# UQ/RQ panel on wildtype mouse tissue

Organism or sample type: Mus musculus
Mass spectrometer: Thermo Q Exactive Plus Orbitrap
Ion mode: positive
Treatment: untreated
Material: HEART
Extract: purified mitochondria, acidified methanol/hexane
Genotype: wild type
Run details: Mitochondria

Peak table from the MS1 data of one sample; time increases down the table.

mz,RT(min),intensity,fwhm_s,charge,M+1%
945.484,1.75,2.1e4,5,-,-
752.549,1.75,1.9e4,2,-,-
913.575,1.75,1.5e4,1,-,-
843.667,1.75,1.6e4,36,-,-
930.601,1.75,1.6e4,4,-,-
906.255,1.75,1.4e4,51,-,-
844.607,1.76,2.1e4,1,1,56
878.568,1.76,1.8e4,11,-,-
601.517,1.77,1.7e4,5,-,-
828.521,1.77,1.4e4,2,-,-
861.524,1.78,1.8e4,17,-,-
775.597,1.79,1.5e4,1,-,-
843.683,1.79,1.5e4,2,-,-
764.607,1.79,1.5e4,8,-,-
932.537,1.80,1.4e4,3,-,-
758.855,1.80,1.4e4,1,-,-
794.577,1.80,2.3e4,71,1,42
891.592,1.81,1.5e4,4,-,-
913.569,1.81,1.5e4,3,-,-
927.754,1.81,2.5e4,25,-,-
928.580,1.81,2.7e4,51,-,-
601.525,1.81,1.9e4,3,-,-
835.621,1.82,2.5e4,18,-,-
842.532,1.82,1.7e4,4,-,-
776.558,1.82,1.9e4,5,-,-
903.585,1.82,1.9e4,7,-,-
800.629,1.82,1.6e4,2,-,-
844.612,1.83,2.3e4,10,-,-
862.532,1.83,1.9e4,11,-,-
601.517,1.83,1.4e4,3,-,-
752.556,1.84,2.1e4,5,-,-
820.586,1.84,1.8e4,10,-,-
872.630,1.84,1.5e4,3,-,-
748.611,1.84,3.0e4,1,-,-
878.553,1.84,1.5e4,2,-,-
903.566,1.84,1.4e4,1,-,-
874.742,1.85,1.9e4,3,-,-
854.582,1.85,2.4e4,11,-,-
932.518,1.85,1.8e4,2,-,-
908.619,1.85,1.4e4,4,-,-
865.573,1.85,2.3e4,4,-,-
752.561,1.85,1.8e4,2,-,-
749.533,1.85,1.6e4,12,-,-
758.854,1.85,1.4e4,7,-,-
903.581,1.86,1.9e4,2,-,-
601.520,1.86,1.9e4,5,-,-
828.522,1.86,1.7e4,5,-,-
842.546,1.86,1.5e4,3,-,-
773.591,1.87,3.1e4,67,-,-
764.604,1.87,1.8e4,7,-,-
944.487,1.87,1.6e4,7,-,-
874.742,1.88,2.1e4,2,-,-
854.592,1.88,2.0e4,2,-,-
688.518,1.88,1.4e4,18,-,-
752.547,1.88,1.8e4,2,-,-
731.581,1.88,1.8e4,28,-,-
903.563,1.88,1.6e4,1,-,-
800.625,1.88,1.8e4,22,-,-
843.681,1.88,1.6e4,1,-,-
776.557,1.89,2.6e4,6,-,-
842.525,1.89,1.8e4,2,-,-
864.559,1.89,2.9e4,61,-,-
883.621,1.89,1.4e4,2,-,-
908.615,1.89,1.4e4,2,-,-
718.542,1.90,2.1e4,39,-,-
900.563,1.90,1.5e4,148,-,-
891.589,1.90,1.6e4,16,-,-
930.599,1.91,1.4e4,7,-,-
801.672,1.91,1.5e4,15,-,-
903.585,1.91,1.7e4,1,-,-
865.578,1.92,2.0e4,3,-,-
913.574,1.92,1.6e4,4,-,-
749.516,1.92,1.8e4,4,-,-
601.525,1.92,1.6e4,2,-,-
927.754,1.93,2.3e4,10,-,-
798.592,1.93,1.6e4,11,-,-
874.730,1.93,2.2e4,3,-,-
824.607,1.93,1.5e4,10,-,-
908.633,1.94,1.8e4,3,-,-
866.570,1.94,1.4e4,1,-,-
716.543,1.94,1.4e4,15,-,-
882.621,1.95,2.5e4,15,-,-
601.525,1.95,1.7e4,1,-,-
862.545,1.95,2.2e4,3,-,-
660.492,1.96,1.4e4,2,-,-
796.579,1.96,3.0e4,42,-,-
903.576,1.96,1.7e4,2,-,-
908.617,1.96,1.4e4,8,-,-
933.539,1.97,1.7e4,21,-,-
874.499,1.97,1.4e4,1,-,-
835.621,1.97,2.8e4,10,-,-
930.623,1.97,1.6e4,2,-,-
957.524,1.98,2.3e4,12,-,-
854.579,1.98,2.2e4,5,-,-
931.516,1.98,3.3e4,128,-,-
874.742,1.98,2.1e4,2,-,-
932.536,1.98,1.6e4,5,-,-
752.560,1.99,1.9e4,1,-,-
944.488,1.99,1.9e4,9,-,-
878.567,1.99,1.7e4,9,-,-
